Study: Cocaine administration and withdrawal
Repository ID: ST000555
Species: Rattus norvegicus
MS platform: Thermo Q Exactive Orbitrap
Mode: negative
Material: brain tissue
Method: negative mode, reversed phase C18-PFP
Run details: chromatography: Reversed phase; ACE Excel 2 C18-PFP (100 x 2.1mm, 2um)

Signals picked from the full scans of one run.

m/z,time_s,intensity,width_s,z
890.9,185,1.0e4,3,1
992.4,185,7.4e3,4,-
902.1,185,5.7e3,5,-
933.4,185,5.7e3,4,-
981.7,185,1.2e4,2,1
224.1,185,9.2e3,2,-
442.3,185,8.0e3,2,-
349.0,185,7.2e3,3,-
603.3,185,6.8e3,3,1
531.1,186,2.4e4,4,1
558.4,186,9.4e3,3,-
944.3,186,9.2e3,4,1
559.2,186,6.3e3,2,1
988.9,186,6.2e3,2,-
739.3,186,6.8e3,5,-
991.8,186,6.4e3,5,-
802.9,187,1.4e4,2,-
887.3,187,5.9e3,4,-
630.9,188,1.2e4,4,1
327.9,188,1.2e4,4,-
791.9,188,1.1e4,3,-
312.2,188,1.0e4,2,1
322.1,188,8.4e3,2,1
527.0,188,7.3e3,5,-
468.7,188,7.1e3,2,-
847.3,188,6.9e3,2,-
566.9,188,6.4e3,3,-
632.9,188,6.1e3,4,-
791.0,188,5.6e3,3,-
752.0,188,3.5e4,3,1
754.0,188,3.1e4,3,1
996.7,188,2.7e4,2,1
775.8,188,2.2e4,2,1
627.8,188,2.0e4,2,-
773.9,188,1.9e4,2,1
629.8,188,1.7e4,1,-
229.2,188,1.4e4,3,1
771.9,188,1.3e4,3,1
225.2,188,1.3e4,3,-
750.0,188,8.2e3,2,-
814.8,188,7.6e3,5,-
385.0,188,6.9e3,3,-
789.9,188,6.1e3,3,-
967.8,188,5.9e3,3,-
554.7,188,5.8e3,2,-
804.5,188,5.7e3,3,-
413.5,188,5.6e3,3,-
756.0,189,1.6e4,2,1
632.7,189,9.1e3,3,1
629.2,189,8.4e3,4,-
414.2,189,7.7e3,4,-
751.2,189,6.7e3,4,-
985.2,189,6.2e3,4,-
627.1,189,5.8e3,2,-
995.8,189,1.3e4,3,-
959.6,189,1.1e4,3,1
795.0,189,1.0e4,3,1
700.8,189,6.8e3,2,1
524.9,189,6.1e3,3,-
330.2,189,5.8e3,2,-
362.1,189,5.7e3,4,-
326.1,190,8.4e3,4,-
325.8,190,1.2e4,3,1
859.1,190,9.6e3,3,1
354.1,190,1.0e4,2,1
485.2,190,6.6e3,2,-
882.1,191,8.0e3,3,-
951.3,191,6.2e3,8,1
605.1,191,7.9e3,3,1
431.3,192,8.7e3,2,-
871.1,192,8.1e3,2,-
223.2,192,7.3e3,3,-
879.8,192,5.7e3,5,-
739.9,193,9.4e3,2,1
751.1,193,6.8e3,3,-
946.5,194,2.0e4,2,1
158.1,194,1.3e4,2,-
975.2,194,8.8e3,6,-
756.4,194,7.0e3,3,1
321.1,194,6.2e3,2,-
815.6,194,5.8e3,2,-
285.2,194,8.7e3,2,-
488.3,194,8.3e3,2,1
988.2,194,6.8e3,4,-
796.6,194,6.5e3,2,-
949.6,194,6.5e3,2,-
980.0,194,6.2e3,4,-
938.6,195,1.1e4,4,1
965.6,195,1.1e4,2,-
951.7,195,9.0e3,3,1
867.4,195,8.2e3,2,-
376.2,195,6.6e3,2,-
741.7,195,1.0e4,4,1
927.0,195,8.0e3,3,-
403.2,196,8.8e3,2,1
695.1,196,8.4e3,2,-
320.0,196,7.2e3,2,-
391.2,196,7.8e3,4,-
675.1,197,2.4e4,2,1
359.2,197,1.1e4,2,-
174.1,197,5.9e3,2,-
801.1,197,3.1e4,1,1
390.1,197,1.0e4,2,-
812.1,197,9.1e3,3,1
943.3,197,5.8e3,1,-
844.6,198,7.7e3,2,-
936.0,198,7.3e3,2,-
944.4,198,6.3e3,7,-
341.2,198,6.6e3,3,-
745.9,198,5.9e3,4,-
197.0,199,8.5e3,3,-
322.2,199,8.2e3,2,-
476.2,200,1.3e4,2,1
243.1,200,1.1e4,2,-
780.5,200,8.2e3,2,1
986.7,200,7.7e3,1,1
943.1,200,6.3e3,3,-
344.3,200,6.0e3,3,-
862.0,201,7.7e3,2,1
987.2,201,7.0e3,4,-
314.2,202,7.1e3,3,-
653.4,202,6.6e3,2,-
304.1,202,2.3e4,2,1
995.2,202,1.0e4,4,-
899.7,202,9.0e3,3,-
405.3,202,7.7e3,3,1
350.2,203,2.6e4,2,1
896.2,203,1.0e4,3,-
372.2,203,7.5e3,3,-
359.3,203,6.6e3,4,-
995.7,203,5.9e3,2,-
578.2,203,5.8e3,3,-
796.9,203,1.9e4,3,-
597.3,203,7.0e3,4,-
431.2,203,2.2e4,2,1
292.1,203,1.6e4,2,1
931.2,203,5.9e3,3,-
190.1,204,2.8e4,2,1
460.2,204,9.7e3,2,1
597.6,204,7.1e3,3,-
957.5,204,7.1e3,3,1
379.3,204,5.8e3,3,-
946.3,204,1.5e4,4,-
322.2,204,1.2e4,2,-
605.2,204,1.0e4,3,1
932.6,204,6.1e3,6,-
946.0,205,1.3e4,3,-
967.1,205,1.0e4,3,1
966.2,205,1.0e4,4,-
957.1,205,8.4e3,3,-
488.2,205,6.4e3,2,1
815.1,205,2.0e4,2,1
787.7,205,7.4e3,3,-
931.8,205,6.4e3,4,-
922.4,205,5.8e3,3,-
898.7,205,5.7e3,3,-
818.7,206,1.1e4,2,1
783.4,206,7.0e3,4,-
898.3,206,6.7e3,3,-
752.3,206,1.7e4,3,-
753.3,206,1.4e4,2,-
281.2,206,1.0e4,2,-
788.3,206,7.0e3,2,-
782.9,206,6.8e3,4,-
201.1,206,6.6e3,2,-
774.1,207,2.7e4,2,-
324.3,207,1.7e4,2,1
851.3,207,2.6e4,2,-
634.5,207,1.1e4,3,-
810.2,207,9.5e3,3,-
994.3,207,8.8e3,3,-
991.1,207,7.7e3,4,1
944.7,207,6.7e3,2,-
981.6,207,6.7e3,2,-
993.4,207,5.8e3,4,-
916.0,207,5.8e3,2,-
866.5,208,3.1e4,2,-
978.7,208,2.5e4,3,-
924.9,208,2.1e4,2,-
947.9,208,1.5e4,4,1
381.3,208,1.3e4,2,-
908.2,208,8.9e3,2,-
750.0,208,8.3e3,3,-
923.2,208,7.7e3,3,-
955.1,208,7.3e3,2,-
917.0,208,6.8e3,2,1
961.7,208,6.7e3,2,1
927.4,208,6.6e3,4,1
382.3,208,5.8e3,2,-
914.0,208,5.6e3,3,-
906.2,208,2.8e4,2,-
659.6,208,2.6e4,2,-
979.3,208,1.7e4,4,-
969.3,208,7.2e3,4,-
905.2,208,7.0e3,2,-
894.2,209,2.9e4,4,-
611.0,209,7.1e3,3,-
918.5,209,6.9e3,5,-
443.3,209,5.8e3,2,-
792.1,209,1.6e4,3,1
